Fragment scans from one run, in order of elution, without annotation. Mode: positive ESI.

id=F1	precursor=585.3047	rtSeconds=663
583.288, int 1000
582.316, int 888
582.818, int 486
567.297, int 262
568.289, int 115
525.277, int 107
313.063, int 67
267.114, int 66
251.122, int 65
240.108, int 62
446.063, int 59
166.087, int 54
END

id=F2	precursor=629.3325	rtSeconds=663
627.316, int 1000
626.335, int 823
626.840, int 702
355.068, int 154
569.302, int 109
612.310, int 108
266.993, int 86
223.061, int 82
356.071, int 77
335.186, int 75
561.647, int 71
625.681, int 70
627.456, int 66
611.282, int 65
516.301, int 60
190.048, int 57
539.326, int 57
570.315, int 56
END

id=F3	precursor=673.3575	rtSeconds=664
671.360, int 1000
670.860, int 661
671.316, int 646
670.356, int 587
670.530, int 522
669.518, int 397
671.534, int 376
671.032, int 303
339.235, int 262
655.074, int 262
338.338, int 255
507.418, int 242
655.575, int 210
179.104, int 188
144.083, int 168
651.511, int 168
612.801, int 166
670.592, int 162
69.072, int 153
123.117, int 146
613.358, int 146
166.989, int 138
157.084, int 135
501.467, int 133
604.835, int 133
315.206, int 131
513.264, int 124
END

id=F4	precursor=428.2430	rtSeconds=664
425.210, int 1000
426.214, int 792
137.057, int 624
296.148, int 520
218.950, int 512
313.042, int 512
211.104, int 496
337.808, int 456
END

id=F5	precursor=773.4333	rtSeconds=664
770.396, int 1000
89.058, int 868
177.111, int 861
247.727, int 795
188.099, int 648
770.686, int 615
429.077, int 590
423.183, int 574
702.400, int 541
692.382, int 533
563.290, int 525
771.396, int 525
339.661, int 516
758.162, int 516
770.618, int 516
682.534, int 508
770.339, int 508
125.020, int 500
210.112, int 500
336.147, int 492
542.733, int 492
223.062, int 484
692.882, int 475
371.110, int 467
END

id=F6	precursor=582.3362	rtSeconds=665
580.306, int 1000
579.290, int 903
579.258, int 679
579.349, int 571
525.276, int 485
580.265, int 388
539.305, int 378
295.147, int 367
237.112, int 342
365.203, int 321
389.205, int 321
538.285, int 291
END

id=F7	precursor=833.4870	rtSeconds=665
831.435, int 1000
745.422, int 490
829.649, int 465
166.091, int 431
115.962, int 351
830.370, int 342
829.983, int 332
411.195, int 327
657.356, int 327
658.352, int 327
265.149, int 287
END

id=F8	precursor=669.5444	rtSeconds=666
666.333, int 1000
667.317, int 711
667.399, int 610
311.295, int 596
666.639, int 568
667.286, int 417
667.544, int 381
210.116, int 362
254.141, int 353
667.629, int 349
144.074, int 330
392.312, int 316
166.094, int 298
312.292, int 289
207.064, int 284
391.305, int 280
666.428, int 266
89.063, int 261
END

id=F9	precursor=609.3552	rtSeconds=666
607.313, int 1000
283.261, int 754
525.282, int 654
133.085, int 374
526.290, int 321
267.119, int 195
284.262, int 174
253.101, int 172
90.065, int 164
147.081, int 159
574.289, int 151
END

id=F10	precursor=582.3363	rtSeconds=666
579.329, int 1000
579.283, int 918
580.287, int 798
579.414, int 623
565.285, int 553
525.277, int 547
133.086, int 515
263.125, int 497
253.099, int 472
526.277, int 459
409.184, int 446
407.194, int 434
265.137, int 421
338.342, int 421
325.163, int 409
481.248, int 409
277.138, int 396
223.086, int 390
177.113, int 365
564.165, int 358
END

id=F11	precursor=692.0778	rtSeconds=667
670.539, int 1000
671.046, int 735
671.543, int 547
672.038, int 288
670.049, int 248
681.046, int 193
681.545, int 187
689.364, int 158
689.319, int 147
672.545, int 144
236.132, int 102
673.039, int 99
688.352, int 93
689.556, int 93
682.543, int 87
525.290, int 81
611.325, int 72
689.495, int 71
643.574, int 70
673.538, int 70
688.293, int 69
689.693, int 69
690.038, int 69
671.377, int 67
669.537, int 64
604.824, int 63
683.557, int 63
652.994, int 61
END

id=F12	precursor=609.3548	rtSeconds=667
283.260, int 1000
607.324, int 771
525.285, int 637
606.269, int 453
89.059, int 277
606.348, int 275
574.304, int 219
133.087, int 195
197.079, int 192
365.149, int 184
606.892, int 171
167.036, int 168
279.117, int 168
355.071, int 165
606.391, int 163
303.097, int 155
284.268, int 152
END

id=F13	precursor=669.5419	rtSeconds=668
667.297, int 1000
667.366, int 873
667.645, int 604
614.333, int 543
181.080, int 490
368.165, int 490
640.344, int 483
237.147, int 443
182.825, int 429
661.534, int 429
667.767, int 416
303.911, int 409
667.503, int 402
582.815, int 396
383.159, int 389
583.289, int 389
643.574, int 389
666.321, int 389
END

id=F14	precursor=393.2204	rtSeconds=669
391.203, int 1000
275.160, int 73
121.014, int 69
208.936, int 69
194.953, int 66
153.004, int 64
209.078, int 64
375.155, int 60
137.007, int 58
351.294, int 58
267.125, int 57
190.924, int 50
228.971, int 49
293.133, int 47
176.946, int 45
181.045, int 44
215.129, int 43
163.073, int 42
279.086, int 42
211.075, int 42
250.968, int 42
391.144, int 42
163.145, int 41
116.965, int 40
230.938, int 40
359.116, int 39
164.132, int 37
END

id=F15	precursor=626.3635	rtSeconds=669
623.027, int 1000
623.316, int 350
624.318, int 229
624.027, int 213
137.010, int 171
355.067, int 149
223.063, int 139
371.099, int 111
567.929, int 107
573.153, int 83
574.818, int 82
END

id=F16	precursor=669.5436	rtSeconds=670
667.333, int 1000
582.829, int 407
133.086, int 367
667.518, int 354
613.328, int 305
437.236, int 301
666.363, int 301
311.301, int 296
283.313, int 288
644.582, int 283
666.408, int 283
659.685, int 261
661.630, int 261
666.614, int 261
329.314, int 252
END

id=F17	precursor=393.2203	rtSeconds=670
391.203, int 1000
375.159, int 92
132.939, int 72
210.918, int 66
336.195, int 66
305.080, int 64
176.947, int 63
335.177, int 63
123.041, int 62
341.262, int 62
221.076, int 60
219.933, int 59
103.040, int 56
258.990, int 56
333.163, int 53
152.999, int 52
206.921, int 52
224.929, int 48
285.043, int 48
377.174, int 48
163.072, int 47
126.972, int 46
375.213, int 46
137.004, int 45
226.943, int 45
206.128, int 43
309.153, int 41
END

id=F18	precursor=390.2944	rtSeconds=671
137.007, int 1000
214.112, int 667
366.763, int 603
367.267, int 561
232.119, int 457
171.012, int 443
251.128, int 434
375.157, int 397
71.084, int 388
246.997, int 379
223.116, int 374
388.199, int 365
347.233, int 361
367.761, int 352
271.034, int 324
291.039, int 324
224.928, int 315
315.086, int 306
265.165, int 301
149.029, int 288
111.119, int 283
218.934, int 283
243.000, int 283
261.019, int 283
226.946, int 279
214.935, int 274
277.106, int 274
371.805, int 274
END

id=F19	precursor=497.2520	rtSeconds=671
495.237, int 1000
494.266, int 479
494.769, int 272
479.241, int 259
437.232, int 183
123.039, int 102
480.242, int 91
163.074, int 90
494.218, int 73
494.575, int 73
451.203, int 62
197.076, int 59
237.114, int 58
438.241, int 53
251.125, int 52
305.134, int 44
350.191, int 43
253.144, int 40
407.193, int 40
END

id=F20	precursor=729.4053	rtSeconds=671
685.430, int 1000
686.432, int 946
727.371, int 440
726.381, int 286
133.084, int 241
195.094, int 215
687.426, int 201
727.620, int 194
681.522, int 175
692.384, int 175
682.523, int 165
727.865, int 140
310.180, int 137
658.356, int 137
END

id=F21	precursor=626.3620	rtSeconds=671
623.024, int 1000
624.039, int 155
623.344, int 142
624.325, int 141
569.309, int 138
555.274, int 85
582.323, int 65
590.325, int 65
623.418, int 65
353.222, int 61
429.081, int 61
495.243, int 60
END

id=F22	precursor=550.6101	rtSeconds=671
481.257, int 1000
547.323, int 506
548.355, int 466
547.370, int 447
313.328, int 364
123.041, int 355
173.081, int 312
547.275, int 299
548.597, int 272
548.267, int 238
97.026, int 219
124.085, int 219
223.061, int 219
547.240, int 216
394.208, int 210
548.768, int 204
507.271, int 201
298.319, int 191
END

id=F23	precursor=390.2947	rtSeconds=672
388.196, int 1000
368.265, int 727
137.008, int 722
366.765, int 610
349.257, int 570
388.268, int 502
351.268, int 473
232.119, int 459
221.115, int 434
367.271, int 434
287.034, int 410
131.002, int 400
304.199, int 375
329.108, int 341
121.014, int 337
372.227, int 337
140.001, int 327
189.073, int 327
371.093, int 322
333.168, int 317
185.046, int 312
305.130, int 298
244.967, int 293
249.985, int 293
223.108, int 288
247.757, int 288
375.217, int 288
148.935, int 283
END

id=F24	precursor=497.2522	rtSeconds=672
495.235, int 1000
497.246, int 880
495.271, int 694
494.267, int 384
479.243, int 378
494.762, int 325
480.245, int 139
477.235, int 130
291.151, int 84
351.181, int 82
123.043, int 64
236.099, int 64
437.233, int 60
407.177, int 60
231.092, int 59
173.077, int 58
495.354, int 57
494.528, int 55
179.104, int 52
428.221, int 52
472.242, int 51
495.560, int 51
237.109, int 49
325.153, int 49
179.066, int 46
279.121, int 46
END

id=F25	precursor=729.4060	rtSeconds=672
685.432, int 1000
686.435, int 599
726.380, int 437
727.325, int 322
687.423, int 234
727.388, int 223
144.079, int 221
177.110, int 213
293.159, int 211
682.564, int 185
727.697, int 185
288.917, int 178
382.702, int 168
232.128, int 165
633.083, int 165
641.333, int 162
309.364, int 155
682.529, int 152
90.065, int 150
349.196, int 150
245.120, int 145
256.931, int 145
END

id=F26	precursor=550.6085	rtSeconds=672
481.261, int 1000
548.344, int 804
507.273, int 680
547.343, int 579
323.146, int 500
222.120, int 472
267.112, int 472
482.263, int 450
298.301, int 438
548.603, int 421
305.056, int 377
547.608, int 360
133.088, int 348
END

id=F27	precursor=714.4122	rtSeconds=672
670.542, int 1000
671.041, int 795
680.541, int 705
671.538, int 697
681.546, int 681
672.046, int 673
682.052, int 596
681.049, int 543
682.542, int 540
254.144, int 426
711.416, int 335
711.385, int 290
712.356, int 287
683.536, int 277
166.088, int 250
626.834, int 242
144.076, int 234
351.179, int 223
626.358, int 221
693.564, int 192
673.037, int 181
673.356, int 178
711.129, int 170
524.925, int 168
657.357, int 165
670.047, int 160
672.544, int 160
672.732, int 160
END

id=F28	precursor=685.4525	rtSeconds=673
683.356, int 1000
682.363, int 705
663.057, int 702
614.334, int 487
664.053, int 444
89.059, int 437
669.531, int 348
515.423, int 314
672.059, int 305
663.551, int 295
525.279, int 278
662.545, int 278
648.851, int 275
683.424, int 245
670.535, int 228
683.304, int 219
670.042, int 202
506.412, int 195
211.117, int 192
133.085, int 189
516.932, int 189
END

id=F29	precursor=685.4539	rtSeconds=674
662.551, int 1000
683.346, int 701
663.058, int 565
506.916, int 464
614.333, int 432
664.045, int 363
682.341, int 317
END

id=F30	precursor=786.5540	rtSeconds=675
124.086, int 1000
663.443, int 484
607.385, int 437
551.321, int 276
664.449, int 196
608.387, int 179
122.096, int 158
552.323, int 142
495.264, int 134
125.090, int 111
665.452, int 70
496.262, int 46
609.380, int 36
715.509, int 30
613.333, int 29
696.506, int 22
698.507, int 20
END

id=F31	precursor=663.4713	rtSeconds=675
495.260, int 1000
551.323, int 914
607.382, int 475
496.260, int 329
552.326, int 305
608.389, int 256
439.199, int 203
440.204, int 72
311.293, int 57
553.328, int 57
515.428, int 45
660.687, int 42
554.334, int 40
609.397, int 40
497.262, int 39
494.235, int 32
383.145, int 30
661.456, int 29
661.312, int 29
166.090, int 27
626.344, int 25
329.164, int 25
177.106, int 24
660.033, int 23
233.041, int 22
552.280, int 21
384.145, int 20
525.290, int 20
END

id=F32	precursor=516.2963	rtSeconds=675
513.284, int 1000
513.259, int 895
89.058, int 719
513.221, int 582
133.084, int 549
495.667, int 516
233.117, int 490
472.247, int 477
369.180, int 451
514.750, int 431
221.112, int 425
257.271, int 412
177.112, int 398
272.224, int 386
384.783, int 373
END

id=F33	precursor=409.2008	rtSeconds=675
391.190, int 1000
409.199, int 622
407.186, int 574
392.196, int 127
349.171, int 109
351.141, int 102
171.014, int 94
268.999, int 78
324.128, int 76
406.715, int 74
208.948, int 73
231.006, int 70
406.211, int 64
181.048, int 63
240.092, int 63
226.944, int 62
244.959, int 61
275.028, int 61
85.029, int 57
209.075, int 57
176.944, int 56
251.125, int 55
END

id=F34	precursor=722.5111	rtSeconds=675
685.428, int 1000
686.432, int 270
607.387, int 252
551.322, int 198
663.445, int 189
495.264, int 116
552.328, int 107
608.388, int 89
664.448, int 80
609.388, int 36
496.264, int 32
665.455, int 25
END

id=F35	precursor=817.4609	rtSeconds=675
153.137, int 1000
657.349, int 191
780.909, int 189
685.422, int 187
813.677, int 145
646.001, int 134
736.406, int 131
815.376, int 131
END

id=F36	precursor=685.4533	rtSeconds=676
685.427, int 1000
END

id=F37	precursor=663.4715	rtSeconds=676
495.261, int 1000
551.321, int 848
607.383, int 473
552.325, int 361
496.263, int 356
439.197, int 240
608.387, int 235
440.203, int 85
553.330, int 59
497.271, int 56
609.394, int 48
383.140, int 35
660.372, int 25
END

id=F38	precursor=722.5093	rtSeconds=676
685.427, int 1000
686.431, int 282
607.384, int 271
551.322, int 232
663.446, int 204
495.261, int 125
608.385, int 93
664.449, int 92
552.327, int 78
496.261, int 52
609.388, int 25
665.452, int 23
END

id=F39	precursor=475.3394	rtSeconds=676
472.255, int 1000
472.750, int 831
473.348, int 719
473.191, int 569
473.259, int 353
473.294, int 342
387.191, int 301
89.060, int 249
375.206, int 232
417.212, int 230
447.235, int 167
375.108, int 162
133.088, int 160
303.117, int 147
265.161, int 136
363.169, int 136
473.757, int 136
137.054, int 134
151.037, int 134
347.133, int 126
END

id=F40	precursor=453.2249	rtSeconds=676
451.210, int 1000
453.221, int 658
435.217, int 535
450.241, int 250
436.220, int 158
450.748, int 136
437.225, int 73
393.182, int 68
451.140, int 57
223.062, int 54
117.957, int 53
209.068, int 53
69.046, int 50
137.053, int 50
325.094, int 49
209.168, int 48
END

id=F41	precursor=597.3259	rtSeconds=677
594.308, int 1000
595.297, int 822
595.256, int 439
526.294, int 318
123.041, int 303
595.366, int 228
351.172, int 223
89.063, int 193
179.004, int 190
580.292, int 172
197.071, int 169
537.249, int 169
548.341, int 169
END

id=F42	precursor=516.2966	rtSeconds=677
513.253, int 1000
217.103, int 712
133.083, int 680
211.094, int 595
513.614, int 588
197.082, int 503
495.215, int 471
427.236, int 451
177.115, int 425
221.136, int 425
454.234, int 392
123.049, int 379
END

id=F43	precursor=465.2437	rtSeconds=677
463.222, int 1000
462.228, int 527
463.286, int 503
419.223, int 424
123.040, int 364
259.125, int 331
407.190, int 253
123.082, int 235
405.176, int 232
159.064, int 220
394.220, int 217
293.136, int 211
195.102, int 208
462.274, int 187
165.051, int 184
END

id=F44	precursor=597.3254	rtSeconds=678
178.999, int 1000
594.312, int 807
124.087, int 793
595.280, int 761
595.376, int 684
295.150, int 642
526.285, int 504
197.013, int 454
164.982, int 417
559.833, int 413
194.994, int 362
267.092, int 326
249.083, int 298
595.503, int 284
251.089, int 280
123.040, int 275
237.105, int 271
435.263, int 266
594.504, int 261
END

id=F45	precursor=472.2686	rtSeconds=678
459.278, int 1000
469.306, int 827
123.042, int 630
470.308, int 598
89.059, int 575
469.200, int 567
219.094, int 551
211.098, int 543
463.965, int 520
197.076, int 496
470.222, int 480
469.395, int 472
END

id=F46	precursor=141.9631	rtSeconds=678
62.929, int 1000
121.965, int 113
131.960, int 108
103.956, int 55
100.940, int 45
END

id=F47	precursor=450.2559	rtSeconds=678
447.290, int 1000
435.218, int 583
447.216, int 545
448.218, int 491
177.086, int 318
448.295, int 295
383.168, int 252
245.059, int 214
418.208, int 206
277.138, int 204
361.234, int 186
432.187, int 186
357.174, int 183
339.135, int 173
417.207, int 168
349.232, int 165
123.042, int 160
139.072, int 160
305.215, int 160
435.326, int 155
347.155, int 153
211.106, int 150
175.115, int 148
358.187, int 148
END

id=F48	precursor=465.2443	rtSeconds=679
463.235, int 1000
462.228, int 803
463.383, int 682
295.150, int 450
251.126, int 414
193.082, int 394
123.043, int 384
225.044, int 354
237.122, int 343
124.085, int 339
332.220, int 333
373.189, int 323
419.220, int 323
84.958, int 308
223.136, int 308
377.198, int 308
187.044, int 298
434.195, int 298
449.187, int 288
END

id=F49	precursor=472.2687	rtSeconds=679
469.215, int 1000
469.297, int 616
323.143, int 567
133.085, int 561
469.344, int 518
177.112, int 433
289.135, int 396
139.076, int 384
470.236, int 384
428.227, int 378
124.045, int 360
END

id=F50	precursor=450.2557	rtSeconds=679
447.287, int 1000
448.291, int 450
448.216, int 332
447.215, int 305
435.211, int 184
393.205, int 171
363.172, int 145
418.209, int 143
181.083, int 136
391.280, int 123
417.209, int 117
END

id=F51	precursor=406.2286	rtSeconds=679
391.187, int 1000
349.160, int 371
342.274, int 278
350.774, int 278
351.276, int 231
350.190, int 223
404.152, int 220
177.083, int 212
347.172, int 204
233.078, int 199
249.110, int 188
324.116, int 188
361.279, int 188
404.290, int 180
347.215, int 178
303.170, int 175
305.247, int 175
181.081, int 167
257.112, int 156
291.153, int 156
351.177, int 156
123.043, int 154
152.072, int 151
403.266, int 151
END

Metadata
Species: Homo sapiens
Mass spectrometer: maXis
Run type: standard
Material: standard mix
Study: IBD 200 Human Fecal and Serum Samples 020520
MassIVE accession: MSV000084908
